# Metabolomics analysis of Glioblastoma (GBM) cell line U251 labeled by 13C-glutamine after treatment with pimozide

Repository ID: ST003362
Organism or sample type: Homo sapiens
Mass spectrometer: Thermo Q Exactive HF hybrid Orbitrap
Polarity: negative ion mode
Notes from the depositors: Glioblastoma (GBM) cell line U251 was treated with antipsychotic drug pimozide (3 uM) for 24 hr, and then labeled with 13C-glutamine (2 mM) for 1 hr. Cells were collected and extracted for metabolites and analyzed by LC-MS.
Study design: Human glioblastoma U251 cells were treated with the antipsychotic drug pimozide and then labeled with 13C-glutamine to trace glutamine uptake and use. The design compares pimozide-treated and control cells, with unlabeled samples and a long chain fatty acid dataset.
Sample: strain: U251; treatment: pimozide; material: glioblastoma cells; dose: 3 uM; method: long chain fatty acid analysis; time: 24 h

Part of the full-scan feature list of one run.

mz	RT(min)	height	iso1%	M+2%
637.260	10.11	1.0e5	-	-
441.226	10.11	8.5e4	-	-
567.381	10.12	1.5e5	30	-
197.155	10.12	2.2e5	-	-
428.874	10.12	2.2e5	-	-
430.872	10.12	1.8e5	-	-
472.883	10.12	8.9e4	-	-
553.369	10.12	8.7e4	48	-
229.181	10.12	2.0e5	-	-
474.880	10.12	1.8e5	-	-
476.877	10.12	1.4e5	-	-
339.218	10.12	1.3e5	-	-
283.228	10.12	1.2e5	-	-
553.327	10.12	3.1e5	22	-
426.877	10.12	1.2e5	-	-
620.319	10.12	9.6e4	26	-
508.269	10.12	9.2e4	-	-
432.868	10.12	8.2e4	-	-
337.203	10.13	1.2e5	-	-
610.246	10.13	7.8e4	40	-
582.342	10.13	1.2e5	-	-
557.273	10.13	1.2e5	28	-
464.279	10.13	1.1e5	27	-
434.268	10.14	1.4e5	-	-
479.296	10.15	1.9e5	31	14
510.321	10.16	4.6e5	29	7
524.336	10.16	3.6e5	30	-
568.267	10.16	1.5e5	-	-
600.204	10.16	1.2e5	-	-
582.282	10.16	1.2e5	35	-
447.300	10.17	3.0e5	26	-
357.151	10.18	1.0e5	-	-
357.192	10.18	7.9e4	-	-
257.213	10.18	1.8e5	17	-
390.323	10.18	9.7e4	24	-
625.135	10.18	2.9e5	43	15
390.172	10.18	1.6e5	24	-
566.348	10.19	3.3e5	-	-
283.155	10.19	9.5e4	-	-
340.250	10.20	1.3e5	-	-
567.349	10.20	1.1e5	-	-
388.156	10.20	1.2e5	22	-
453.228	10.21	1.5e5	30	-
407.302	10.21	8.7e4	-	-
592.268	10.21	8.2e4	-	-
597.303	10.21	3.5e5	32	-
354.265	10.21	1.4e5	-	-
467.244	10.21	1.3e5	-	-
441.150	10.21	9.8e4	30	-
670.335	10.22	8.3e4	44	-
371.244	10.22	5.3e5	22	-
475.343	10.22	9.7e4	29	-
660.262	10.22	9.4e4	46	-
555.293	10.23	8.5e4	-	-
283.192	10.23	1.2e5	-	-
202.987	10.24	7.9e4	-	-
295.155	10.24	1.5e5	19	-
522.321	10.24	9.0e4	-	-
547.311	10.25	9.0e4	29	-
376.271	10.25	7.9e4	-	-
533.297	10.25	9.6e4	29	-
612.333	10.26	5.1e5	33	13
496.412	10.26	1.1e5	-	-
626.348	10.26	3.5e5	37	9
434.268	10.26	9.8e4	-	-
568.372	10.26	9.3e4	33	-
590.343	10.27	1.4e5	35	-
526.351	10.27	9.7e4	33	-
512.336	10.27	1.4e5	28	-
604.359	10.27	9.9e4	35	-
508.340	10.27	9.0e4	45	-
540.331	10.27	1.4e5	32	-
554.347	10.27	1.1e5	29	-
345.187	10.28	1.8e5	26	-
379.157	10.29	1.4e5	-	-
397.078	10.29	1.2e5	-	-
257.176	10.29	1.1e5	-	-
229.181	10.29	8.8e4	-	-
325.239	10.29	2.0e5	-	-
365.141	10.29	1.8e5	24	-
502.214	10.30	8.6e4	-	-
501.211	10.30	2.6e5	-	-
267.159	10.30	8.1e4	-	-
536.357	10.30	7.9e4	-	-
299.202	10.31	1.2e5	-	-
598.372	10.31	8.2e4	-	-
636.263	10.31	1.3e5	37	-
646.335	10.32	1.5e5	35	-
632.318	10.32	9.0e4	-	-
561.332	10.32	1.4e5	-	-
554.306	10.32	8.8e4	38	-
505.259	10.32	7.8e4	-	-
313.163	10.32	7.7e4	-	-
508.269	10.32	5.7e5	27	5
314.083	10.33	9.7e4	-	-
552.204	10.33	8.6e4	36	-
534.281	10.33	8.9e4	-	-
197.155	10.33	5.1e5	14	6
247.171	10.34	3.5e5	-	-
404.151	10.34	9.2e4	-	-
697.405	10.34	9.2e4	41	-
683.389	10.34	9.1e4	31	-
348.222	10.35	1.3e5	-	-
450.263	10.35	1.8e5	-	-
496.339	10.36	2.3e5	30	-
524.334	10.36	1.2e5	36	-
510.320	10.36	1.6e5	-	-
544.268	10.36	4.4e5	28	-
422.268	10.36	3.4e5	26	-
367.177	10.36	7.8e4	-	-
580.354	10.37	2.1e5	-	-
535.314	10.37	1.4e5	-	-
549.327	10.37	1.3e5	35	-
633.039	10.37	1.1e5	-	-
792.488	10.38	2.6e5	51	-
622.337	10.38	5.8e5	33	-
608.318	10.38	3.3e5	31	-
584.357	10.38	2.3e5	-	-
571.288	10.38	1.9e5	-	-
636.350	10.38	2.7e5	-	-
199.171	10.38	1.0e5	-	-
557.318	10.38	9.8e4	-	-
532.301	10.38	8.8e4	-	-
530.302	10.39	2.5e5	-	-
585.362	10.39	7.7e4	-	-
637.354	10.39	9.1e4	-	-
443.349	10.40	1.5e5	33	-
477.246	10.40	1.3e5	37	-
584.300	10.40	1.9e5	-	-
457.365	10.40	1.5e5	-	-
675.045	10.40	8.6e4	-	-
476.314	10.40	8.4e4	-	-
615.048	10.40	8.3e4	-	-
611.030	10.41	8.1e4	-	-
582.282	10.41	1.7e5	-	-
600.205	10.41	1.9e5	53	-
619.018	10.41	1.2e5	-	-
584.294	10.42	1.4e5	-	-
555.009	10.42	7.9e4	-	-
464.279	10.42	5.0e5	-	-
313.239	10.42	1.5e5	-	-
598.373	10.42	1.0e5	-	-
321.211	10.42	8.5e4	-	-
661.026	10.42	8.4e4	-	-
527.285	10.42	1.1e5	-	-
624.206	10.43	1.8e5	43	-
465.281	10.43	1.3e5	-	-
353.198	10.43	1.0e5	-	-
617.275	10.43	9.5e4	-	-
583.043	10.43	9.8e4	-	-
606.282	10.43	1.8e5	-	-
687.278	10.43	1.7e5	40	-
719.216	10.43	1.4e5	47	-
592.266	10.43	2.0e5	48	-
701.294	10.43	2.0e5	36	-
481.258	10.44	4.2e5	25	5
283.228	10.44	1.3e5	-	-
528.310	10.45	1.3e5	34	-
670.335	10.45	2.5e5	37	-
660.262	10.45	2.3e5	50	16
477.358	10.45	1.1e5	-	-
684.349	10.45	1.0e5	39	-
656.318	10.45	1.6e5	34	-
281.176	10.45	1.3e5	-	-
578.302	10.45	9.2e4	34	40
615.054	10.45	9.1e4	-	-
585.331	10.46	2.9e5	36	-
246.150	10.46	3.3e5	19	-
311.223	10.47	8.1e4	-	-
505.258	10.48	1.3e5	-	-
417.196	10.48	7.7e4	-	-
549.330	10.48	1.2e5	35	-
634.332	10.48	1.0e5	30	-
609.333	10.48	9.5e4	39	-
694.335	10.48	9.0e4	-	-
434.268	10.48	8.9e4	-	-
521.344	10.48	8.8e4	-	-
684.263	10.48	8.2e4	44	-
535.362	10.48	9.9e4	37	-
624.261	10.48	8.6e4	-	-
581.021	10.48	8.1e4	-	-
518.320	10.49	7.9e4	40	-
476.279	10.49	4.1e5	29	-
518.250	10.49	3.4e5	-	-
474.199	10.50	1.3e5	31	-
569.199	10.50	1.7e5	37	-
547.216	10.50	9.8e4	41	-
596.403	10.51	3.4e5	34	-
521.107	10.51	3.1e5	34	-
596.196	10.51	1.1e5	-	-
519.253	10.51	9.6e4	-	-
619.145	10.51	9.3e4	48	-
583.214	10.51	7.7e4	37	-
223.030	10.51	1.0e5	-	-
330.158	10.51	2.2e5	14	-
313.164	10.51	7.9e4	-	-
197.155	10.53	2.0e5	-	-
404.212	10.53	1.6e5	25	-
542.251	10.53	1.5e5	-	-
337.238	10.53	1.2e5	-	-
437.313	10.53	9.3e4	-	-
433.344	10.53	1.5e5	29	-
423.297	10.53	9.0e4	-	-
607.289	10.53	6.0e5	34	8
586.373	10.54	1.0e5	-	-
637.306	10.54	9.3e4	-	-
248.165	10.54	2.0e5	20	-
299.223	10.54	1.7e5	-	-
579.350	10.55	4.0e5	-	-
314.216	10.55	1.1e5	-	-
241.181	10.55	3.0e5	-	-
713.399	10.55	1.8e5	35	-
699.383	10.55	1.5e5	40	-
514.294	10.55	1.0e5	30	-
639.277	10.55	9.1e4	-	-
646.333	10.55	7.8e4	-	-
730.315	10.55	1.9e5	-	-
677.294	10.55	1.5e5	-	-
666.362	10.55	1.0e5	41	41
561.332	10.55	8.2e4	-	-
395.328	10.55	8.2e4	-	-
592.355	10.55	7.9e4	-	-
693.385	10.56	1.1e5	40	-
671.215	10.56	8.7e4	-	-
580.355	10.56	9.0e4	-	-
495.318	10.56	3.8e5	-	-
663.276	10.56	1.4e5	32	-
731.318	10.56	8.3e4	-	-
629.019	10.56	7.8e4	-	-
509.334	10.56	3.9e5	25	-
653.295	10.56	1.1e5	-	-
600.388	10.57	1.3e5	34	-
370.260	10.57	3.6e5	-	-
355.261	10.57	5.6e5	20	11
384.276	10.57	2.4e5	22	-
538.293	10.57	1.4e5	29	-
386.237	10.57	1.0e5	-	-
614.405	10.57	8.4e4	34	-
576.332	10.57	8.2e4	52	-
324.255	10.57	9.2e4	-	-
529.259	10.58	1.6e5	-	-
371.265	10.58	7.8e4	-	-
288.941	10.58	9.6e4	-	-
267.197	10.59	2.9e5	-	-
286.944	10.59	9.4e4	-	-
421.282	10.59	1.4e5	-	-
435.297	10.60	1.4e5	26	-
449.135	10.60	1.1e5	27	-
636.392	10.60	2.4e5	38	14
628.364	10.61	2.9e5	-	-
614.349	10.61	4.3e5	33	9
374.140	10.61	5.7e5	27	-
629.368	10.61	1.1e5	-	-
405.231	10.61	8.0e4	-	-
505.258	10.61	2.7e5	28	-
464.279	10.61	1.2e5	30	-
285.244	10.61	1.1e5	-	-
295.228	10.62	5.6e5	-	-
275.165	10.62	2.3e5	-	-
296.232	10.62	1.1e5	-	-
552.204	10.63	4.0e5	36	11
534.282	10.63	3.6e5	-	-
570.377	10.63	9.9e4	-	-
695.217	10.64	1.4e5	46	-
584.397	10.64	8.3e4	-	-
485.272	10.64	2.0e5	-	-
530.253	10.64	9.1e4	-	-
615.049	10.64	7.6e4	-	-
617.276	10.64	5.2e5	40	-
279.164	10.64	4.2e5	15	-
263.165	10.64	1.0e5	-	-
693.032	10.64	9.7e4	-	-
661.023	10.64	8.1e4	-	-
613.029	10.64	7.8e4	-	-
502.294	10.65	1.5e5	-	-
569.024	10.65	1.0e5	-	-
747.044	10.65	8.5e4	-	-
487.278	10.65	7.6e4	-	-
497.168	10.65	3.4e5	32	8
312.172	10.65	3.3e5	-	-
581.184	10.65	2.2e5	39	-
279.233	10.65	2.2e5	-	-
482.348	10.65	1.7e5	33	-
665.046	10.65	1.1e5	-	-
715.041	10.65	9.4e4	-	-
483.152	10.65	7.9e4	-	-
468.333	10.65	2.4e5	30	-
241.072	10.65	1.9e5	-	-
345.187	10.65	1.3e5	-	-
185.120	10.65	9.9e4	-	-
398.291	10.65	9.4e4	-	-
184.957	10.65	9.2e4	-	-
701.295	10.65	3.8e5	35	-
687.277	10.65	2.8e5	38	-
590.250	10.65	1.9e5	35	-
697.052	10.65	1.0e5	-	-
249.079	10.65	9.4e4	-	-
461.223	10.65	7.6e4	-	-
683.033	10.65	1.2e5	-	-
695.032	10.65	9.5e4	-	-
473.003	10.65	8.8e4	-	-
668.194	10.65	8.5e4	-	-
663.024	10.65	8.2e4	-	-
384.276	10.66	1.5e5	-	-
386.237	10.66	9.2e4	-	-
197.155	10.66	4.5e5	13	-
587.011	10.66	1.0e5	-	-
637.012	10.66	1.1e5	67	-
709.046	10.66	8.2e4	-	-
701.025	10.66	8.0e4	-	-
567.380	10.67	1.2e5	-	-
609.322	10.67	8.2e4	-	-
677.046	10.67	8.1e4	-	-
657.052	10.67	7.9e4	-	-
651.026	10.67	1.6e5	-	-
677.038	10.67	9.2e4	-	-
360.222	10.68	4.9e5	22	-
455.014	10.68	1.1e5	-	-
599.014	10.68	8.4e4	-	-
614.266	10.68	8.5e4	-	-
410.347	10.68	1.4e5	-	-
743.914	10.68	1.3e5	-	-
558.360	10.69	2.3e5	-	-
299.176	10.69	8.5e4	-	-
584.357	10.70	3.2e5	36	-
544.342	10.70	2.6e5	16	-
743.414	10.70	1.5e5	-	-
590.347	10.71	1.0e5	-	-
495.746	10.71	2.7e5	-	-
605.005	10.71	1.1e5	-	-
604.362	10.71	9.9e4	-	-
505.258	10.71	3.1e5	-	-
578.347	10.71	1.7e5	22	-
565.335	10.71	1.0e5	-	-
777.320	10.72	4.1e5	59	12
502.149	10.72	2.6e5	-	-
637.353	10.72	1.0e5	-	-
612.263	10.73	5.6e5	40	-
530.302	10.73	2.6e5	-	-
293.212	10.73	2.0e5	-	-
320.998	10.73	7.7e4	-	-
772.517	10.73	8.2e4	-	-
636.349	10.73	2.9e5	-	-
506.261	10.73	9.3e4	-	-
391.164	10.73	9.4e4	-	-
531.305	10.73	8.8e4	-	-
608.318	10.74	3.0e5	31	-
532.301	10.74	9.3e4	-	-
614.265	10.74	8.4e4	-	-
503.151	10.74	7.8e4	-	-
622.341	10.74	5.2e5	33	-
557.319	10.74	1.0e5	-	-
687.278	10.75	9.6e4	28	-
719.216	10.75	8.8e4	-	-
555.217	10.75	8.4e4	-	-
583.040	10.75	8.1e4	-	-
582.284	10.75	2.1e5	-	-
449.232	10.75	8.9e4	-	-
291.160	10.75	1.9e5	-	-
701.293	10.75	1.2e5	-	-
549.328	10.75	1.1e5	-	-
223.030	10.75	1.6e5	-	-
590.251	10.75	8.7e4	-	-
447.294	10.76	1.0e5	-	-
280.166	10.76	1.2e5	-	-
725.294	10.76	1.2e5	37	-
711.279	10.76	1.0e5	39	-
743.215	10.76	8.1e4	-	-
460.283	10.77	1.2e5	19	-
296.231	10.77	1.5e5	-	-
297.244	10.77	8.0e4	-	-
316.250	10.77	7.7e4	-	-
235.963	10.77	9.5e4	-	-
433.281	10.77	1.0e5	-	-
458.349	10.78	4.1e5	28	-
278.185	10.78	2.0e5	-	-
249.978	10.78	8.9e4	-	-
519.026	10.78	7.9e4	-	-
398.328	10.78	1.2e5	-	-
636.397	10.78	1.6e5	40	-
511.249	10.78	7.7e4	-	-
197.155	10.79	8.8e4	-	-
265.148	10.79	9.4e4	-	-
777.320	10.79	1.5e5	44	-
594.282	10.79	1.4e5	-	-
626.222	10.79	1.0e5	46	-
590.347	10.80	7.9e4	-	-
468.244	10.80	9.3e4	-	-
484.337	10.80	7.8e4	-	-
199.171	10.80	5.1e5	15	-
451.151	10.80	2.9e5	28	-
581.311	10.80	1.5e5	-	-
297.153	10.80	1.0e5	-	-
511.350	10.81	4.3e5	26	-
467.242	10.81	3.7e5	-	-
506.092	10.81	1.7e5	40	-
358.259	10.81	1.1e5	-	-
693.033	10.81	8.5e4	-	-
270.216	10.81	1.6e5	-	-
695.032	10.81	7.7e4	-	-
